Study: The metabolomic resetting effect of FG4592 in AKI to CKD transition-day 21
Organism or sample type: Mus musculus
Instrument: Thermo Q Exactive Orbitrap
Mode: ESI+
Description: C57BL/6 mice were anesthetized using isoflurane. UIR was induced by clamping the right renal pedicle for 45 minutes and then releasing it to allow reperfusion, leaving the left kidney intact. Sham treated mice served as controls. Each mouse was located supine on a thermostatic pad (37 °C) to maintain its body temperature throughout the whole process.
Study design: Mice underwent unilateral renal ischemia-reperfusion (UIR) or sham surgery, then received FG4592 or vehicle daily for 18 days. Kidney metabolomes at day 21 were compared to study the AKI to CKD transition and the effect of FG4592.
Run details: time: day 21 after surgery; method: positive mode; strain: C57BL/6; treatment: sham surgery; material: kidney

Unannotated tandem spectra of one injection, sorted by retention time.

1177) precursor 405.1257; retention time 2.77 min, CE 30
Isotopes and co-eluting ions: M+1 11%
# mz, abundance
97.0285, 51
137.0456, 999

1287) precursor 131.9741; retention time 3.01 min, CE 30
# mz, abundance
86.0968, 999

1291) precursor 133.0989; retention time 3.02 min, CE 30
# mz, abundance
86.0968, 999
87.1001, 119

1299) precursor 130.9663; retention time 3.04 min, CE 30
# mz, abundance
84.0448, 90
86.0967, 999

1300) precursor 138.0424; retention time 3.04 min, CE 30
# mz, abundance
81.0704, 841
94.0403, 760
95.0858, 697
110.0352, 999
110.0601, 595
119.0352, 685

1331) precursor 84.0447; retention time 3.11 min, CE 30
# mz, abundance
53.0029, 9
55.0550, 19
56.0502, 219
57.0342, 10
67.0549, 7
84.0448, 999

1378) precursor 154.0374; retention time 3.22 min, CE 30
# mz, abundance
72.9377, 64
110.0350, 999
111.0380, 72
113.9640, 133
128.0454, 211
131.9739, 50
135.9452, 45
136.0139, 84

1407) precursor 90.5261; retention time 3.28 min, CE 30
# mz, abundance
56.9655, 146
70.0657, 55
72.0814, 999
73.0847, 49
88.0235, 33

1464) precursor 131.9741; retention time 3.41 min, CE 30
# mz, abundance
86.0968, 999

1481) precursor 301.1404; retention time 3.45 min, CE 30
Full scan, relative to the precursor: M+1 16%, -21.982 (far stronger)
# mz, abundance
70.0530, 93
74.0244, 559
104.0105, 80
105.9786, 368
132.0112, 131
148.0069, 214
151.9829, 801
275.7138, 87
301.1391, 999

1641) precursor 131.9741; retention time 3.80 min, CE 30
# mz, abundance
86.0968, 999

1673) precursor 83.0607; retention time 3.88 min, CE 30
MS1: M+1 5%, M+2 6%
# mz, abundance
53.0030, 59
55.0186, 55
55.0550, 362
56.0502, 999
71.0296, 78
80.0349, 38
83.0608, 252

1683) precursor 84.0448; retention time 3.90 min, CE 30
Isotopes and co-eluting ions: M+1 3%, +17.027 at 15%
# mz, abundance
53.0029, 10
55.0550, 18
56.0502, 223
57.0342, 10
67.0547, 9
84.0448, 999

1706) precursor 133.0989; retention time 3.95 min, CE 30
# mz, abundance
86.0968, 999
87.1001, 114

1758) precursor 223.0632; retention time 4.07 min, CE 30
# mz, abundance
57.0706, 102
58.0657, 42
93.0700, 37
121.0647, 44
149.0231, 999
150.0266, 47
155.9744, 87
156.9826, 40
165.0543, 120
167.0337, 46
177.9560, 75
200.9722, 76
223.0612, 42

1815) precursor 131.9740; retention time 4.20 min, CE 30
# mz, abundance
72.9376, 41
86.0968, 999

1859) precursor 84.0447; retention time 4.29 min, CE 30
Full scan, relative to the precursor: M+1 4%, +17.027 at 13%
# mz, abundance
53.0029, 8
55.0550, 23
56.0502, 228
57.0342, 11
67.0549, 9
84.0448, 999

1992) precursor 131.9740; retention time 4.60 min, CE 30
# mz, abundance
72.9376, 58
86.0968, 999
113.9637, 32
131.9741, 30

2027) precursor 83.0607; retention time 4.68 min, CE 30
# mz, abundance
53.0030, 62
55.0187, 56
55.0550, 340
56.0502, 999
71.0296, 81
80.0349, 33
83.0608, 302

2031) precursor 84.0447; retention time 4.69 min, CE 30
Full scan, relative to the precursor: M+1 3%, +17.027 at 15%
# mz, abundance
53.0029, 10
55.0549, 18
56.0502, 219
57.0342, 11
67.0549, 9
84.0448, 999

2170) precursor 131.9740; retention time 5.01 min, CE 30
# mz, abundance
72.9376, 65
86.0968, 999
90.9480, 30
113.9637, 33
131.9741, 31

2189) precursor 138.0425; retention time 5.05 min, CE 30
# mz, abundance
94.0402, 669
110.0350, 999
119.0352, 677

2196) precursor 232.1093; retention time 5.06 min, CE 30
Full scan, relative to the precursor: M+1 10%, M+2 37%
# mz, abundance
72.0449, 8
174.1273, 27
186.0754, 5
212.9517, 6
232.1095, 999

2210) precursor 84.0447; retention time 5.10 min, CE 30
# mz, abundance
53.0030, 18
55.0550, 17
56.0502, 228
57.0342, 11
57.0454, 9
84.0448, 999

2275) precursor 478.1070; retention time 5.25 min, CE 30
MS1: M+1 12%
# mz, abundance
147.0220, 48
151.9831, 84
159.0589, 40
184.0964, 74
259.1106, 104
278.0624, 66
293.0981, 73
380.1302, 999
381.1329, 124

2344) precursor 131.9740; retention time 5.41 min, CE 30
# mz, abundance
72.9376, 47
86.0968, 999
113.9637, 31

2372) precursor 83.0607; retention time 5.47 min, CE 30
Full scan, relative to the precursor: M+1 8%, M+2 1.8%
# mz, abundance
53.0030, 71
55.0187, 50
55.0550, 271
56.0502, 999
59.0498, 43
71.0295, 96
80.0350, 44
83.0608, 350

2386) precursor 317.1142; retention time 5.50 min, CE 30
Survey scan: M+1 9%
# mz, abundance
58.9262, 428
70.0655, 593
84.0812, 999
85.0291, 474
86.0967, 599
102.0914, 921
129.1024, 773
297.2342, 501

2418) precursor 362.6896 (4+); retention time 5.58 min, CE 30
# mz, abundance
101.0714, 99
110.0717, 465
115.0868, 978
129.1030, 287
156.0768, 258
198.1243, 164
226.1185, 367
317.1154, 710
394.7040, 121
409.2299, 109
438.2184, 679
438.7224, 497
463.2348, 110
477.7424, 151
486.7458, 999
487.2482, 320
506.7495, 538
507.2524, 154
542.2639, 157
542.7640, 115
555.2744, 137
1338.6327, 121

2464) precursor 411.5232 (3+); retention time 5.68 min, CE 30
# mz, abundance
98.0602, 282
102.0553, 76
104.0530, 999
112.0511, 71
116.0707, 232
129.1021, 596
146.0634, 799
174.0580, 108
217.0815, 212
226.1186, 193
245.0774, 69
350.7078, 225
387.1965, 60
408.2201, 82
415.2132, 69
472.7294, 182
475.2627, 81
481.7317, 60
572.3158, 482
573.3162, 194
700.4008, 79
1164.0826, 62

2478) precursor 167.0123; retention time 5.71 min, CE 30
# mz, abundance
120.0807, 999
121.0841, 149
131.0489, 38

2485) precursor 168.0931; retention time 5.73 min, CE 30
# mz, abundance
120.0808, 238
121.0841, 999
122.0874, 85
132.0522, 42

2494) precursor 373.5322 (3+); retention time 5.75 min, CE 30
# mz, abundance
84.0447, 57
84.0811, 178
102.0550, 58
120.0808, 999
121.0842, 83
129.1021, 486
130.0499, 60
130.1057, 48
147.0759, 97
199.1076, 47
209.0922, 45
226.1182, 92
227.1023, 115
240.1336, 111
243.1447, 77
249.1223, 97
258.1444, 42
275.1709, 122
277.1173, 56
355.1979, 66
453.2458, 42
501.2647, 93

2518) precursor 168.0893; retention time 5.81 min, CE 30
# mz, abundance
120.0808, 242
121.0842, 999
122.0875, 73
132.0524, 39

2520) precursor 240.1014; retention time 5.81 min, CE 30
# mz, abundance
84.0812, 5
89.0599, 11
240.1015, 999

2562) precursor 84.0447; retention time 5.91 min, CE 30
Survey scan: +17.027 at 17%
# mz, abundance
53.0029, 7
55.0550, 12
56.0502, 224
57.0342, 9
84.0448, 999

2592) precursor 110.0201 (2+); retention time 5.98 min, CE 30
# mz, abundance
55.0550, 35
69.0704, 110
77.9990, 36
82.0655, 34
86.0068, 36
87.0044, 999
87.5058, 50
88.0045, 34
94.0122, 58
96.0096, 239
97.0098, 46
98.5123, 160
113.9638, 205
131.9742, 205

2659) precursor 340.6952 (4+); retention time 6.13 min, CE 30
# mz, abundance
102.0551, 90
103.0544, 54
120.0808, 999
121.0842, 67
129.1021, 505
132.1017, 58
192.0319, 180
199.1080, 46
226.1186, 127
239.1491, 54
240.1333, 148
243.1445, 55
249.1225, 82
277.1177, 57
301.1385, 92
453.2431, 53
629.3672, 50

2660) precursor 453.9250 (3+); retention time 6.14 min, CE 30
# mz, abundance
120.0808, 999
121.0841, 66
129.1022, 399
186.0911, 34
226.1177, 105
239.1497, 43
240.1332, 115
243.1445, 82
249.1227, 108
260.1965, 38
342.2131, 35
355.1960, 40
483.2529, 80
516.3497, 30
742.4440, 91

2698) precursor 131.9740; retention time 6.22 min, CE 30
# mz, abundance
86.0968, 999
97.0098, 34

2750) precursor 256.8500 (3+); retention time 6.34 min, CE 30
# mz, abundance
57.0707, 222
70.0657, 104
81.0703, 194
85.0652, 272
86.0968, 82
112.0507, 654
123.1166, 424
140.0679, 999
143.0939, 686
162.0762, 86
182.0959, 87
184.1332, 275
190.1241, 235
193.1388, 245
202.1070, 433
204.7995, 70
228.1023, 244
233.9210, 86
234.1771, 202
245.1491, 104
302.1963, 338
345.2401, 89

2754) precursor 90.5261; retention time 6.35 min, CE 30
# mz, abundance
56.9655, 105
70.0657, 53
72.0814, 999
73.0847, 60

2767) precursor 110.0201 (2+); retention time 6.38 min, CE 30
# mz, abundance
55.0549, 40
69.0704, 142
77.9990, 30
82.0656, 30
87.0044, 999
87.5058, 53
94.0121, 42
96.0096, 338
97.0097, 67
98.5123, 147
113.9638, 214
131.9741, 229

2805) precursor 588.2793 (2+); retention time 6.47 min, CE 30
# mz, abundance
84.0811, 168
86.0970, 44
116.0707, 999
117.0741, 35
129.1020, 48
130.0864, 99
147.1125, 127
167.1187, 33
185.0918, 149
201.1063, 40
203.1023, 269
213.0868, 38
213.1235, 47
740.3444, 35
758.3640, 37

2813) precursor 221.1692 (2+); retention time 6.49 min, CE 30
# mz, abundance
58.0658, 508
62.0607, 274
81.0703, 117
84.0812, 37
90.0552, 42
102.0915, 999
103.0949, 44
104.1072, 362
123.1168, 651
124.1203, 43
128.1069, 42
140.1429, 98
162.0759, 79
163.0751, 46
203.1023, 351
221.1694, 631
258.1695, 824
259.1726, 126
302.1956, 198
303.1990, 41
380.2784, 141
381.2808, 44

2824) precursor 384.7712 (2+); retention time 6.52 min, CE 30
# mz, abundance
62.0607, 101
81.0703, 79
84.0810, 42
85.0652, 44
102.0915, 999
103.0947, 46
123.1168, 256
128.1068, 42
184.1693, 152
193.1383, 103
202.1071, 197
234.1773, 207
234.6788, 57
284.1852, 115
302.1952, 42
314.7115, 41
334.7268, 279
335.2285, 113
384.7711, 213
485.2858, 124
585.3738, 201
586.3774, 71

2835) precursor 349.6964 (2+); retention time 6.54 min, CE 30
# mz, abundance
70.0657, 999
72.0813, 75
86.0972, 55
181.1151, 205
195.1129, 169
213.1226, 124
292.1643, 122
361.2232, 36
389.2182, 249
390.2184, 58

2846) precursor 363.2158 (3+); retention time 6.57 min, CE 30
# mz, abundance
84.0451, 112
84.0812, 470
86.0604, 583
86.0968, 546
102.0551, 178
114.0549, 378
129.1021, 999
130.0863, 224
130.1063, 43
147.1125, 199
201.1234, 116
227.0667, 43
230.1497, 123
242.1865, 51
245.0774, 97
260.1965, 43
358.2448, 36
365.7621, 32
471.3279, 48
489.3408, 122
600.4189, 34
617.4296, 45

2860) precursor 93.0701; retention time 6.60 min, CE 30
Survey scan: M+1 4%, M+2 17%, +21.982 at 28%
# mz, abundance
53.0394, 320
71.0297, 403
77.0390, 30
80.0348, 235
91.0546, 849
93.0702, 999

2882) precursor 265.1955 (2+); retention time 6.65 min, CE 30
# mz, abundance
57.0707, 49
62.0607, 253
81.0702, 211
86.0970, 124
92.6754, 50
95.0859, 54
102.0915, 999
106.0865, 147
120.0814, 54
122.0712, 137
123.1169, 699
124.1203, 52
144.1015, 112
146.1175, 584
205.0856, 117
214.1443, 130
265.1956, 413
302.1962, 306
346.2224, 568
347.2255, 54
424.3051, 50
468.3314, 103

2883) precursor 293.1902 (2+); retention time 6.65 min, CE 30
# mz, abundance
57.0705, 114
81.0706, 101
85.0655, 125
86.0971, 128
92.6718, 103
107.0860, 161
123.1170, 391
133.1016, 105
135.1172, 102
143.0939, 126
145.0498, 93
149.0960, 157
193.1380, 168
202.1073, 999
214.6175, 125
223.1306, 99
243.1460, 967
243.6477, 263
275.2003, 367
293.1888, 122
302.1971, 93
445.2536, 141

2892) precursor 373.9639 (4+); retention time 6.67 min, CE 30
# mz, abundance
114.0550, 221
129.1022, 999
130.0859, 85
130.1059, 44
132.0654, 165
136.0754, 66
147.1126, 107
181.0606, 67
199.0715, 61
201.1236, 84
227.0672, 47
230.1498, 71
242.1863, 75
243.1340, 59
245.1498, 57
310.1767, 55
424.2203, 97
454.5984, 53
454.9318, 49
511.8201, 48
552.3111, 71
665.3964, 66

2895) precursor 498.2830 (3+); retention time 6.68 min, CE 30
# mz, abundance
114.0551, 311
129.1023, 999
130.0650, 175
130.0861, 115
136.0759, 55
147.1130, 99
188.0712, 108
201.1229, 103
227.0661, 87
230.1493, 81
242.1861, 89
243.0974, 53
245.0760, 114
277.9666, 60
294.9929, 452
310.1752, 88
424.2177, 105
511.8226, 61
512.3224, 51
552.3105, 107
665.3967, 61
894.5406, 117

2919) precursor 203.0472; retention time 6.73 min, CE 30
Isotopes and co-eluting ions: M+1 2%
# mz, abundance
156.0383, 999
157.0418, 190

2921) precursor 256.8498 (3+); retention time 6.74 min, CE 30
# mz, abundance
62.0607, 130
81.0703, 172
85.0651, 36
102.0916, 999
103.0949, 62
123.1168, 546
124.1202, 50
145.0494, 32
164.6094, 117
193.1384, 542
193.6398, 119
202.1071, 224
284.1844, 41
293.1911, 42
302.1957, 351
303.1976, 54
324.2164, 65
345.2373, 168
346.2412, 33

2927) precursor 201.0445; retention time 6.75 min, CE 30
# mz, abundance
154.0416, 999
155.0452, 165
156.0386, 268

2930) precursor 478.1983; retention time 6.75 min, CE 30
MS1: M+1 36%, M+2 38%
# mz, abundance
57.0706, 99
149.0232, 298
154.0416, 999
155.0455, 44
200.0471, 552

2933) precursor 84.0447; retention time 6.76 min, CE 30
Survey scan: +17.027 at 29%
# mz, abundance
53.0029, 7
55.0550, 13
56.0502, 202
57.0342, 6
84.0448, 999

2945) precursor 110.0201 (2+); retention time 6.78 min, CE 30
# mz, abundance
55.0550, 33
69.0705, 123
77.9991, 37
86.0068, 32
87.0044, 999
87.5059, 61
88.0043, 31
94.0122, 43
96.0096, 239
97.0098, 48
98.5123, 161
113.9638, 211
131.9742, 217

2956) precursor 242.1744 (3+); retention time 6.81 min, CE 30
# mz, abundance
58.0658, 575
62.0607, 148
81.0704, 365
84.0812, 108
85.0653, 118
102.0916, 989
123.1169, 999
140.1430, 269
142.5965, 132
154.0415, 706
155.0450, 317
156.0387, 963
171.1252, 783
171.6268, 168
193.1384, 450
200.0470, 367
201.0504, 204
202.0441, 505
202.1072, 404
258.1699, 522
302.1945, 358
345.2379, 161
